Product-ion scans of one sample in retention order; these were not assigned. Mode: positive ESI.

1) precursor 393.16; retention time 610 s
|Peak m/z|Relative intensity|
|---|---|
|255.0234|100|
|393.1639|97|
|149.0233|29|
|150.0265|25|
|151.0284|16|
|375.1544|10|
|324.0959|6|
|227.0287|4|
|291.0598|2|
|254.9529|2|

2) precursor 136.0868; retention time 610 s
|Peak m/z|Relative intensity|
|---|---|
|136.0868|100|
|109.0763|33|
|119.0608|7|
|109.0111|2|
|121.0635|1|
|121.1014|1|
|107.0604|1|
|133.9025|1|
|108.0555|1|
|108.0892|1|

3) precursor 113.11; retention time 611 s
|Peak m/z|Relative intensity|
|---|---|
|113.1074|100|
|113.0905|85|
|113.0712|48|
|113.0602|13|
|113.0837|12|

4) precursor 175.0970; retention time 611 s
|Peak m/z|Relative intensity|
|---|---|
|175.0974|100|
|134.0711|36|
|135.0793|21|
|148.0867|9|
|158.0708|8|
|135.0160|5|
|107.0606|5|
|133.1023|4|
|113.8416|4|

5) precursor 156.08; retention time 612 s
|Peak m/z|Relative intensity|
|---|---|
|110.0715|100|
|139.0740|32|
|114.0661|12|
|156.0790|11|
|139.1228|3|
|123.0788|2|

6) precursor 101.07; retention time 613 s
|Peak m/z|Relative intensity|
|---|---|
|101.0713|100|
|101.0349|73|
|101.1077|34|
|101.0792|15|

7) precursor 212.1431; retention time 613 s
|Peak m/z|Relative intensity|
|---|---|
|212.1427|100|
|181.1011|26|
|120.0809|21|
|170.1906|5|
|197.1315|4|
|130.8388|4|

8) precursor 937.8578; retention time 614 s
|Peak m/z|Relative intensity|
|---|---|
|229.0012|100|
|214.9854|40|
|213.0061|38|
|247.0117|29|
|197.0114|21|
|232.9963|19|
|937.8669|18|
|198.9909|10|
|248.9905|4|
|230.9812|3|

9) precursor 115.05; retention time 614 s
|Peak m/z|Relative intensity|
|---|---|
|115.0949|100|
|115.0504|93|
|115.0869|42|
|115.1229|29|
|115.0755|23|

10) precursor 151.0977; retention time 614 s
|Peak m/z|Relative intensity|
|---|---|
|151.0977|100|
|111.0793|70|
|110.0716|49|
|124.0868|12|
|134.0713|10|
|109.0762|8|
|107.0858|5|
|107.0605|2|
|109.0645|2|
|109.1013|2|

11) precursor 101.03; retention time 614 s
|Peak m/z|Relative intensity|
|---|---|
|101.0713|100|
|101.0349|69|
|101.1077|24|

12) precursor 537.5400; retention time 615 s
|Peak m/z|Relative intensity|
|---|---|
|282.2787|100|
|281.2949|23|
|299.3054|14|
|300.0602|2|
|299.0615|2|

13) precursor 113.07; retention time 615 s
|Peak m/z|Relative intensity|
|---|---|
|113.0713|100|
|111.0921|6|

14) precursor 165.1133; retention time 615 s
|Peak m/z|Relative intensity|
|---|---|
|165.1136|100|
|124.0870|77|
|148.0867|35|
|122.0713|14|
|125.0949|12|
|123.0668|12|
|123.0918|11|
|111.0918|10|
|138.1022|8|
|107.0607|8|

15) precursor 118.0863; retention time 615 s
|Peak m/z|Relative intensity|
|---|---|
|118.0864|100|
|100.1125|54|

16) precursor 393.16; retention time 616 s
|Peak m/z|Relative intensity|
|---|---|
|393.1641|100|
|255.0235|81|
|149.0233|24|
|150.0268|19|
|151.0280|12|
|324.0945|9|
|375.1539|7|
|227.0290|6|
|373.3539|2|
|306.0829|2|

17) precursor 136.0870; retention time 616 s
|Peak m/z|Relative intensity|
|---|---|
|136.0867|100|
|109.0762|31|
|119.0604|7|
|109.0111|4|
|121.1009|2|

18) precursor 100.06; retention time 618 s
|Peak m/z|Relative intensity|
|---|---|
|100.0760|100|
|100.1124|17|
|100.0509|13|
|100.0402|4|

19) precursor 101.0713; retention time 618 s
|Peak m/z|Relative intensity|
|---|---|
|101.0713|100|
|101.0349|61|
|101.1076|28|

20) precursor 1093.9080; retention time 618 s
|Peak m/z|Relative intensity|
|---|---|
|229.0010|100|
|601.4872|57|
|602.4907|49|
|770.6700|48|
|213.0061|38|
|214.9849|31|
|281.1047|29|
|197.0114|29|
|247.0117|25|
|267.0898|13|

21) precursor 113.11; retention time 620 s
|Peak m/z|Relative intensity|
|---|---|
|113.1074|100|
|113.0904|67|
|113.0712|63|
|113.0838|12|
|113.0600|12|

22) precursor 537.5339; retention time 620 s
|Peak m/z|Relative intensity|
|---|---|
|282.2787|100|
|281.2947|23|
|299.3051|13|
|300.0595|1|

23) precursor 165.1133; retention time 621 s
|Peak m/z|Relative intensity|
|---|---|
|165.1135|100|
|124.0870|53|
|148.0866|34|
|122.0713|16|
|125.0947|13|
|123.0919|11|
|111.0921|10|
|138.1024|10|
|107.0606|10|
|123.0666|10|

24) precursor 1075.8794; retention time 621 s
|Peak m/z|Relative intensity|
|---|---|
|229.0012|100|
|601.4860|63|
|213.0062|35|
|214.9857|31|
|769.6741|30|
|247.0117|29|
|171.0140|25|
|281.1039|23|
|325.0771|22|
|197.0117|18|

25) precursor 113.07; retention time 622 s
|Peak m/z|Relative intensity|
|---|---|
|113.1074|100|
|113.0904|80|
|113.0713|63|
|113.0838|13|
|113.0599|12|

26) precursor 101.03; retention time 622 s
|Peak m/z|Relative intensity|
|---|---|
|101.0713|100|
|101.0349|74|
|101.1077|20|

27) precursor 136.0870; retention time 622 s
|Peak m/z|Relative intensity|
|---|---|
|136.0868|100|
|109.0763|28|
|119.0605|5|
|109.0105|2|
|121.1015|1|
|121.0633|1|
|108.0809|1|

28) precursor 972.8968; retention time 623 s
|Peak m/z|Relative intensity|
|---|---|
|229.0013|100|
|937.8588|99|
|214.9855|41|
|213.0058|35|
|247.0123|23|
|197.0115|22|
|435.2767|17|
|198.9907|13|
|232.9960|12|
|449.2919|7|

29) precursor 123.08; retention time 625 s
|Peak m/z|Relative intensity|
|---|---|
|123.0793|100|
|110.1994|2|

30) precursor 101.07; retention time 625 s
|Peak m/z|Relative intensity|
|---|---|
|101.0713|100|
|101.0349|71|
|101.1077|33|
|101.0792|13|

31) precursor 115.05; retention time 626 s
|Peak m/z|Relative intensity|
|---|---|
|115.0503|100|
|115.0950|83|
|115.0868|34|
|115.0756|31|
|115.1232|10|

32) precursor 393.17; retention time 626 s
|Peak m/z|Relative intensity|
|---|---|
|255.0235|100|
|150.0266|28|
|149.0232|26|
|151.0282|13|
|375.1538|9|
|324.0938|8|
|227.0286|4|
|291.0586|2|
|167.0342|2|

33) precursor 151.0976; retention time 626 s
|Peak m/z|Relative intensity|
|---|---|
|151.0976|100|
|111.0793|69|
|110.0715|46|
|124.0871|14|
|134.0713|10|
|109.0762|7|
|107.0857|5|
|123.0800|2|
|107.0610|2|
|105.0701|1|

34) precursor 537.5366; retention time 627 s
|Peak m/z|Relative intensity|
|---|---|
|282.2787|100|
|281.2947|21|
|299.3053|13|
|299.0609|2|

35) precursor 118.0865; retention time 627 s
|Peak m/z|Relative intensity|
|---|---|
|118.0864|100|
|100.1124|45|
|109.8899|2|
|105.9615|1|

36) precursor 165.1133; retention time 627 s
|Peak m/z|Relative intensity|
|---|---|
|165.1137|100|
|124.0870|64|
|148.0867|39|
|122.0714|15|
|125.0947|14|
|123.0668|13|
|111.0919|11|
|123.0917|11|
|107.0604|10|
|138.1022|9|

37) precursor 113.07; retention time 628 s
|Peak m/z|Relative intensity|
|---|---|
|113.1075|100|
|113.0905|86|
|113.0713|58|
|113.0838|15|
|113.0601|9|

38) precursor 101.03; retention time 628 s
|Peak m/z|Relative intensity|
|---|---|
|101.0713|100|
|101.0349|71|
|101.1077|21|

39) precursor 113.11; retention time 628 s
|Peak m/z|Relative intensity|
|---|---|
|113.1074|100|
|113.0906|85|
|113.0713|64|
|113.0838|13|
|113.0599|9|

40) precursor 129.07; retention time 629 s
|Peak m/z|Relative intensity|
|---|---|
|112.0953|100|
|111.0920|8|
|101.0712|4|
|111.0809|3|
|111.0558|2|
|129.0663|2|
|111.9689|1|

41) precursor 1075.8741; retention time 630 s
|Peak m/z|Relative intensity|
|---|---|
|229.0011|100|
|601.4838|66|
|213.0066|42|
|214.9851|35|
|769.6703|32|
|197.0117|31|
|267.0894|28|
|247.0114|26|
|171.0136|22|
|254.9626|20|

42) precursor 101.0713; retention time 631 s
|Peak m/z|Relative intensity|
|---|---|
|101.0713|100|
|101.0348|70|
|101.1076|32|
|101.0792|13|

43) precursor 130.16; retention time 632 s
|Peak m/z|Relative intensity|
|---|---|
|130.1589|100|
|113.9638|39|
|112.9669|10|
|113.0989|3|
|113.0713|2|

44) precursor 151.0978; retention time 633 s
|Peak m/z|Relative intensity|
|---|---|
|151.0976|100|
|111.0793|68|
|110.0715|46|
|124.0868|11|
|134.0712|10|
|109.0763|7|
|107.0858|5|
|109.1015|2|
|105.0701|2|
|109.0646|2|

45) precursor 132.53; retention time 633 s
|Peak m/z|Relative intensity|
|---|---|
|117.9596|100|
|113.9639|33|
|112.0360|25|
|118.9678|25|
|105.0702|19|
|115.9643|6|
|116.9720|5|
|101.0107|4|
|109.9486|4|
|125.9718|4|

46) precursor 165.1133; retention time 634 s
|Peak m/z|Relative intensity|
|---|---|
|165.1133|100|
|124.0870|70|
|148.0868|34|
|122.0714|15|
|123.0918|14|
|125.0949|12|
|123.0665|11|
|111.0919|11|
|107.0605|10|
|138.1026|6|

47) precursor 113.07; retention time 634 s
|Peak m/z|Relative intensity|
|---|---|
|113.1074|100|
|113.0905|84|
|113.0712|48|
|113.0596|10|

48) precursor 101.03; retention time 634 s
|Peak m/z|Relative intensity|
|---|---|
|101.0713|100|
|101.0349|83|
|101.1077|26|
|101.0792|13|

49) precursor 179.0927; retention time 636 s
|Peak m/z|Relative intensity|
|---|---|
|137.0821|100|
|179.0925|24|
|162.1021|7|
|138.1022|5|
|161.0821|4|
|120.0559|3|
|110.0714|3|
|111.0919|3|
|155.9740|3|
|136.0867|3|

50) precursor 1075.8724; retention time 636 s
|Peak m/z|Relative intensity|
|---|---|
|229.0012|100|
|601.4846|50|
|769.6758|33|
|247.0113|33|
|213.0057|29|
|214.9859|28|
|197.0116|25|
|171.0139|22|
|283.0845|21|
|281.1058|18|

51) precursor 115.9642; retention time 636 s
|Peak m/z|Relative intensity|
|---|---|
|116.1436|100|
|116.0710|44|
|116.1070|34|
|115.9644|11|

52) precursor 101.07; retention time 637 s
|Peak m/z|Relative intensity|
|---|---|
|101.0713|100|
|101.0349|59|
|101.1077|30|
|101.0792|13|

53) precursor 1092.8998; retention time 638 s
|Peak m/z|Relative intensity|
|---|---|
|601.4853|100|
|229.0006|92|
|769.6738|58|
|214.9862|35|
|213.0065|31|
|247.0118|31|
|171.0140|26|
|281.1046|26|
|267.0896|23|
|197.0113|23|

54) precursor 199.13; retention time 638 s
|Peak m/z|Relative intensity|
|---|---|
|199.1304|100|
|100.0760|36|
|111.1170|19|
|158.1537|7|
|100.0872|5|

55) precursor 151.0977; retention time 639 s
|Peak m/z|Relative intensity|
|---|---|
|151.0977|100|
|111.0794|70|
|110.0716|45|
|124.0871|12|
|134.0712|10|
|109.0762|7|
|107.0859|5|
|109.0650|3|
|109.1014|2|
|105.0702|2|

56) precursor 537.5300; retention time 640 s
|Peak m/z|Relative intensity|
|---|---|
|282.2787|100|
|281.2949|24|
|299.3055|14|
|300.0622|3|
|299.0602|1|

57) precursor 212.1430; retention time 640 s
|Peak m/z|Relative intensity|
|---|---|
|212.1431|100|
|181.1006|24|
|120.0811|20|
|197.1330|5|
|170.1903|5|
|153.0527|3|
|110.0713|3|

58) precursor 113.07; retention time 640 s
|Peak m/z|Relative intensity|
|---|---|
|113.1074|100|
|113.0904|83|
|113.0712|64|
|113.0835|16|
|113.0596|12|

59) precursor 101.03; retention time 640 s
|Peak m/z|Relative intensity|
|---|---|
|101.0713|100|
|101.0349|70|
|101.1077|31|

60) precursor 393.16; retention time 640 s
|Peak m/z|Relative intensity|
|---|---|
|393.1641|100|
|255.0235|90|
|150.0267|30|
|149.0231|30|
|151.0280|14|
|375.1537|11|
|227.0283|7|
|324.0955|4|
|159.0389|2|
|175.8531|2|

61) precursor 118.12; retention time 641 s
|Peak m/z|Relative intensity|
|---|---|
|118.1228|100|
|100.1124|36|

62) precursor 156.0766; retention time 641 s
|Peak m/z|Relative intensity|
|---|---|
|110.0715|100|
|139.0740|33|
|114.0661|14|
|156.0800|8|
|138.0659|3|
|100.0600|2|
|113.0715|2|
|110.9956|2|
|103.0021|2|
|130.8308|2|

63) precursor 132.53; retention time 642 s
|Peak m/z|Relative intensity|
|---|---|
|117.9597|100|
|118.9677|26|
|113.9639|19|
|112.0358|13|
|116.9718|11|
|115.9642|10|
|105.0701|6|
|125.9733|5|
|101.0117|4|
|115.0865|3|

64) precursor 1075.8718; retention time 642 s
|Peak m/z|Relative intensity|
|---|---|
|229.0011|100|
|601.4858|46|
|214.9861|35|
|213.0059|30|
|247.0121|30|
|769.6742|29|
|171.0139|22|
|281.1037|18|
|325.0771|16|
|254.9976|13|

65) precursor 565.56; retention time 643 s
|Peak m/z|Relative intensity|
|---|---|
|310.3099|100|
|282.2786|95|
|309.3262|23|
|281.2947|21|
|299.3049|12|
|327.3363|11|

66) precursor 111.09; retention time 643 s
|Peak m/z|Relative intensity|
|---|---|
|111.0919|100|
|110.0715|5|
|111.0555|2|
|111.0677|2|
|111.0444|1|

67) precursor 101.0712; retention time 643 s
|Peak m/z|Relative intensity|
|---|---|
|101.0714|100|
|101.0349|61|
|101.1077|27|
|101.0792|13|

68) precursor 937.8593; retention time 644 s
|Peak m/z|Relative intensity|
|---|---|
|229.0011|100|
|213.0063|37|
|214.9855|35|
|247.0115|26|
|197.0111|21|
|232.9966|21|
|937.8597|17|
|198.9910|11|
|435.2761|8|
|230.9801|7|

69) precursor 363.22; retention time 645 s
|Peak m/z|Relative intensity|
|---|---|
|158.9639|100|
|149.0230|82|
|345.2061|48|
|239.0902|41|
|261.1484|30|
|327.1947|29|
|289.1428|27|
|277.1443|24|
|259.1329|19|
|275.1269|19|

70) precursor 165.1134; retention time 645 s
|Peak m/z|Relative intensity|
|---|---|
|165.1134|100|
|124.0870|63|
|148.0868|36|
|122.0713|19|
|123.0917|14|
|111.0918|14|
|125.0949|12|
|123.0666|11|
|138.1025|10|
|107.0607|10|

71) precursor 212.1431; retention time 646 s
|Peak m/z|Relative intensity|
|---|---|
|212.1431|100|
|181.1005|30|
|120.0809|24|
|170.1904|6|
|197.1327|4|
|170.0554|4|

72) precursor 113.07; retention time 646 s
|Peak m/z|Relative intensity|
|---|---|
|113.1074|100|
|113.0905|73|
|113.0712|66|
|113.0839|14|
|113.0601|10|

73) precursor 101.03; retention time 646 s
|Peak m/z|Relative intensity|
|---|---|
|101.0713|100|
|101.0349|83|
|101.1077|24|
|101.0792|13|

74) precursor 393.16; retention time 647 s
|Peak m/z|Relative intensity|
|---|---|
|255.0235|100|
|393.1639|94|
|149.0232|32|
|150.0265|28|
|151.0285|13|
|375.1538|9|
|324.0931|8|
|227.0292|8|
|103.9606|2|

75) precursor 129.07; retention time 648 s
|Peak m/z|Relative intensity|
|---|---|
|112.0953|100|
|111.0919|6|
|111.0804|4|
|101.0712|2|

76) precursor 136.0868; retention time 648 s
|Peak m/z|Relative intensity|
|---|---|
|136.0867|100|
|109.0762|30|
|119.0605|6|
|109.0111|4|
|107.0607|2|
|121.0647|1|
|121.0886|1|
|121.1016|1|

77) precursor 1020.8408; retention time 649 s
|Peak m/z|Relative intensity|
|---|---|
|229.0010|100|
|769.6716|79|
|601.4850|73|
|213.0062|31|
|214.9854|30|
|325.0769|21|
|247.0124|13|
|254.9610|12|
|281.1048|12|
|435.2759|11|

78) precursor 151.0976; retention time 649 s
|Peak m/z|Relative intensity|
|---|---|
|151.0976|100|
|111.0793|71|
|110.0715|44|
|124.0869|14|
|134.0711|9|
|109.0763|8|
|107.0856|5|
|109.0649|3|
|123.0798|2|
|109.1013|2|

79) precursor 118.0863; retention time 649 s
|Peak m/z|Relative intensity|
|---|---|
|118.0864|100|
|100.1125|65|

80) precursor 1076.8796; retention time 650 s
|Peak m/z|Relative intensity|
|---|---|
|229.0012|100|
|602.4874|48|
|213.0062|37|
|601.4842|28|
|281.1037|26|
|214.9847|24|
|247.0116|24|
|770.6762|21|
|230.0017|20|
|171.0133|18|

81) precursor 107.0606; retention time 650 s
|Peak m/z|Relative intensity|
|---|---|
|107.0607|100|
|105.0702|19|

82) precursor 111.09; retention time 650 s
|Peak m/z|Relative intensity|
|---|---|
|111.0919|100|
|110.0714|5|
|111.0678|1|
|111.0556|1|
|111.0446|1|

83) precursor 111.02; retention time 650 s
|Peak m/z|Relative intensity|
|---|---|
|111.0918|100|
|110.0715|5|
|111.0679|4|
|111.0554|1|
|111.0440|1|

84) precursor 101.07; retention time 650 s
|Peak m/z|Relative intensity|
|---|---|
|101.0713|100|
|101.0349|65|
|101.1077|26|

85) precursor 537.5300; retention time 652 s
|Peak m/z|Relative intensity|
|---|---|
|282.2787|100|
|281.2947|22|
|299.3051|11|
|300.0609|2|

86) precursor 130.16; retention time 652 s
|Peak m/z|Relative intensity|
|---|---|
|130.1590|100|
|113.9638|59|
|112.9671|16|
|113.0987|3|
|113.1068|2|

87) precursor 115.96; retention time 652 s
|Peak m/z|Relative intensity|
|---|---|
|116.1436|100|
|116.0706|32|
|116.1071|21|
|115.9644|12|

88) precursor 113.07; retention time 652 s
|Peak m/z|Relative intensity|
|---|---|
|113.1075|100|
|113.0905|86|
|113.0713|57|
|113.0839|14|
|113.0599|13|

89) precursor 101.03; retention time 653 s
|Peak m/z|Relative intensity|
|---|---|
|101.0713|100|
|101.0349|77|
|101.1077|25|

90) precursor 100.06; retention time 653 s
|Peak m/z|Relative intensity|
|---|---|
|100.0760|100|
|100.0509|17|
|100.1124|15|
|100.0404|4|

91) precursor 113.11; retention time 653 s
|Peak m/z|Relative intensity|
|---|---|
|113.1074|100|
|113.0904|75|
|113.0712|57|
|113.0838|12|
|113.0597|10|
|113.0239|2|

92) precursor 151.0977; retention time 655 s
|Peak m/z|Relative intensity|
|---|---|
|151.0976|100|
|111.0793|70|
|110.0715|48|
|124.0870|12|
|134.0712|10|
|109.0763|8|
|107.0860|5|
|109.0647|2|
|107.0605|2|
|105.0700|2|

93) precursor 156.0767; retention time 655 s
|Peak m/z|Relative intensity|
|---|---|
|110.0715|100|
|139.0740|32|
|114.0663|18|
|156.0789|9|
|111.0919|2|
|139.1225|2|
|123.0783|2|
|115.0501|2|
|113.1078|2|
|140.1839|1|

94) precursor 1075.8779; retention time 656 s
|Peak m/z|Relative intensity|
|---|---|
|229.0011|100|
|601.4854|47|
|213.0067|29|
|214.9857|28|
|769.6757|26|
|247.0116|24|
|171.0137|22|
|197.0109|20|
|281.1060|17|
|232.9956|16|

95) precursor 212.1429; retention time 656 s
|Peak m/z|Relative intensity|
|---|---|
|212.1431|100|
|120.0808|26|
|181.1015|23|
|170.1897|4|
|119.0605|4|
|197.1322|4|

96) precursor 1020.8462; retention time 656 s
|Peak m/z|Relative intensity|
|---|---|
|229.0014|100|
|601.4846|92|
|769.6725|76|
|214.9859|41|
|213.0061|36|
|325.0771|32|
|281.1045|28|
|247.0124|23|
|232.9961|23|
|254.9621|22|

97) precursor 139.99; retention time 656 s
|Peak m/z|Relative intensity|
|---|---|
|116.9721|100|
|122.0714|33|
|123.0917|9|
|123.0552|4|
|139.9880|3|
|111.0918|2|

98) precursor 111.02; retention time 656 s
|Peak m/z|Relative intensity|
|---|---|
|111.0919|100|
|110.0715|4|
|111.0676|2|
|111.0556|1|
|111.0445|1|

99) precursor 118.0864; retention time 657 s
|Peak m/z|Relative intensity|
|---|---|
|118.0864|100|
|100.1125|64|
|115.9643|3|

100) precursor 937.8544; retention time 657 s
|Peak m/z|Relative intensity|
|---|---|
|229.0010|100|
|214.9855|42|
|213.0065|34|
|247.0114|24|
|197.0116|20|
|232.9962|19|
|937.8674|15|
|198.9905|10|
|248.9924|8|
|435.2775|8|

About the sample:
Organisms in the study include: Homo sapiens, Felis catus
MS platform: qExactive
Method: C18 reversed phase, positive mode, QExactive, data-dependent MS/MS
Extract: 70% methanol swab extract
Study: Fermentation Festival Samples GNPS
